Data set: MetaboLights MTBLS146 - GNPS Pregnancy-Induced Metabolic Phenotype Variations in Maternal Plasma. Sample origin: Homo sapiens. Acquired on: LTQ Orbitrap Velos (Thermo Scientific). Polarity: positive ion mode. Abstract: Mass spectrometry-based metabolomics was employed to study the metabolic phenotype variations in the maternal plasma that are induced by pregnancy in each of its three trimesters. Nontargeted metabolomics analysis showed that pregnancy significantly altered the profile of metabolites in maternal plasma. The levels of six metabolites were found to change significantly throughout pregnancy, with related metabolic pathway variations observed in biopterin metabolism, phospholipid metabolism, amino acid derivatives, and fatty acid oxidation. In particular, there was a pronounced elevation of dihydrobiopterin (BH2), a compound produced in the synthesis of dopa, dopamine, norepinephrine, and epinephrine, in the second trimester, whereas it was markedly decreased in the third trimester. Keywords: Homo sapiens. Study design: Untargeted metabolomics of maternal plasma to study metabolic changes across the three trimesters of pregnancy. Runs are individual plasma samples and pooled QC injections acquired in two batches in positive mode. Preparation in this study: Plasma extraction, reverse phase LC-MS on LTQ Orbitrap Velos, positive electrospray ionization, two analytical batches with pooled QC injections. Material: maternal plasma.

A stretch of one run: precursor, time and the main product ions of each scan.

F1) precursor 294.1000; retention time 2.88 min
strong (>30%): 160.0643 161.0544
medium (5-30%): 132.0979 133.0961 247.1477 248.1506

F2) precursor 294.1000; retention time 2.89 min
strong (>30%): 160.0681 161.0923
medium (5-30%): 132.1136 133.0974 247.1489 248.1355

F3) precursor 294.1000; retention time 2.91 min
strong (>30%): 160.0908 161.0631
medium (5-30%): 132.1130 133.1261 247.1592 248.1572

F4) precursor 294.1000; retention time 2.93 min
strong (>30%): 160.0921 161.0775
medium (5-30%): 132.0788 133.1132 247.1364 248.1393

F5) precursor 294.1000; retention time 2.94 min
strong (>30%): 160.0806 161.0758
medium (5-30%): 132.0941 133.0956 247.1399 248.1449

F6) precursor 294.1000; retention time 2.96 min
strong (>30%): 160.0986 161.0959
medium (5-30%): 132.1329 133.1382 247.1880 248.1872

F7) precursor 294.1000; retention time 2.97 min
strong (>30%): 160.0866 161.0396
medium (5-30%): 132.1170 133.1067 247.1103 248.1096

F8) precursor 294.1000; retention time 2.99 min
strong (>30%): 160.0943 161.0869
medium (5-30%): 132.1322 133.1284 247.1812 248.1860

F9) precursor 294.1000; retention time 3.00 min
strong (>30%): 160.0844 161.0445
medium (5-30%): 132.0854 133.0844 247.0904 248.1404

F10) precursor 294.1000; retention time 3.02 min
strong (>30%): 160.1104 161.0975
medium (5-30%): 132.1337 133.1181 247.1526 248.1697

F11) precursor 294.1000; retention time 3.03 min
strong (>30%): 160.0908 161.0560
medium (5-30%): 132.0955 133.0761 247.1453 248.1314

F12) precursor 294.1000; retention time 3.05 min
strong (>30%): 160.0753 161.0606
medium (5-30%): 132.1110 133.1233 247.1636 248.1595

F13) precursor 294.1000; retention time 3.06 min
strong (>30%): 160.0973 161.0641
medium (5-30%): 132.0986 133.0848 247.1741 248.1548

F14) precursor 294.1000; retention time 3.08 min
strong (>30%): 160.0585 161.0377
medium (5-30%): 132.0726 133.0471 247.1356 248.1086

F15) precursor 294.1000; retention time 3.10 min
strong (>30%): 160.0609 161.0623
medium (5-30%): 132.1136 133.1102 247.1416 248.1183

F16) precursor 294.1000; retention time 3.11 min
strong (>30%): 160.1018 161.0771
medium (5-30%): 132.0912 133.0881 247.1272 248.1556

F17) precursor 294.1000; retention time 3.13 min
strong (>30%): 160.0863 161.0608
medium (5-30%): 132.0519 133.0789 247.0954 248.1138

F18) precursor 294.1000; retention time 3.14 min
strong (>30%): 160.0718 161.0534
medium (5-30%): 132.1095 133.0814 247.1149 248.2105

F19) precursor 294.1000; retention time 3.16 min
strong (>30%): 160.0797 161.0785
medium (5-30%): 132.1153 133.1183 247.1556 248.1373

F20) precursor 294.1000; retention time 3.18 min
strong (>30%): 160.0942 161.0368
medium (5-30%): 132.0869 133.0970 247.1436 248.1749

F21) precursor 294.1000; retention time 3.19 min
strong (>30%): 160.0882 161.0800
medium (5-30%): 132.1044 133.1328 247.1600 248.1459

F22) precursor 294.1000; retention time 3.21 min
strong (>30%): 160.0569 161.0513
medium (5-30%): 132.0765 133.0846 247.1276 248.0999

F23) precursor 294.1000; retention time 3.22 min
strong (>30%): 160.0993 161.0604
medium (5-30%): 132.0793 133.0864 247.1440 248.1374

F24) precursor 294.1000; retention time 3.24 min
strong (>30%): 160.0727 161.0597
medium (5-30%): 132.0581 133.0730 247.1362 248.1310

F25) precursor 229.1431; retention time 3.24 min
strong (>30%): 129.1035 147.0486 211.1404
medium (5-30%): 111.0576 142.1235 193.1227
weak (<5%): 70.0674 101.1243 124.1350 141.0677 170.0582

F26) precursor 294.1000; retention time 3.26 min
strong (>30%): 160.0366 161.0509
medium (5-30%): 132.0798 133.0887 247.1149 248.1218

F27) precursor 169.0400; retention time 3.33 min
strong (>30%): 141.0394 151.9899
medium (5-30%): 126.0406 151.0193
weak (<5%): 127.0830 142.0543 152.9876

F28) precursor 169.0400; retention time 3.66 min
strong (>30%): 141.0147 152.0121
medium (5-30%): 126.0684 151.0931
weak (<5%): 109.0966 125.0985 127.0755 137.0524 142.1340

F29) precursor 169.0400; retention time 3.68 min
strong (>30%): 141.0447 152.0230
medium (5-30%): 123.1233 126.0351 127.1380 151.0594
weak (<5%): 125.0419 137.0709 142.0487

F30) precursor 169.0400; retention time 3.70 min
strong (>30%): 141.0664 152.0416
medium (5-30%): 126.1085 151.1166
weak (<5%): 125.0903 127.1086 137.1017 142.0755

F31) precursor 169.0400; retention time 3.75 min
strong (>30%): 141.0270 152.0142
medium (5-30%): 109.0798 123.0787 125.1484 126.0347 127.0483 151.0679
weak (<5%): 133.1575 137.1240 142.0662

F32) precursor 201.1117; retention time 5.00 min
strong (>30%): 129.1010 183.1101
medium (5-30%): 111.1096 147.0552
weak (<5%): 101.1317 155.1382 165.1541 169.0595 173.1124

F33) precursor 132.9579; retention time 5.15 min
strong (>30%): 86.0980 87.1033 88.9864
medium (5-30%): 88.0437 97.0786 101.0936 105.0803 115.0368
weak (<5%): 89.9891 91.0637

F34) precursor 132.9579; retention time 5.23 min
strong (>30%): 86.1144 87.1034 89.0050
medium (5-30%): 88.0107 90.1259 101.0248 105.0879 115.0470
weak (<5%): 91.0682

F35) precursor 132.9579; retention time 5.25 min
strong (>30%): 86.1064 87.0764 88.9873
medium (5-30%): 88.0971 91.0536 97.0995 101.0574 105.0614 115.0095
weak (<5%): 73.0117 90.0030 114.0894

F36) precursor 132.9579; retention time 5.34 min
strong (>30%): 86.0790 87.0606 88.9468
medium (5-30%): 88.0078 90.0688 91.1090 97.0704 101.0862 105.0595 115.0743
weak (<5%): 72.9952

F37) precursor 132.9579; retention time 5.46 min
strong (>30%): 87.1204 88.9897
medium (5-30%): 86.1099 88.0527 90.1100 91.0834 101.0353 105.0958 115.0086
weak (<5%): 73.0490 116.0772

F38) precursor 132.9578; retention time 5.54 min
strong (>30%): 87.0966 88.9911
medium (5-30%): 73.0814 86.0890 88.0493 97.1207 105.1204 114.9600
weak (<5%): 75.0834 90.0821 101.0517

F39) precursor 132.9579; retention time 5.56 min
strong (>30%): 87.0902 88.9649
medium (5-30%): 86.1121 88.0600 91.0765 97.0355 100.9965 105.1457 114.9955
weak (<5%): 73.0964 89.9823

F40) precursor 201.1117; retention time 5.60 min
strong (>30%): 129.0755 183.0968
medium (5-30%): 111.0644 147.0412 168.9950
weak (<5%): 101.1157 155.0148 165.1044 173.1201 184.9178
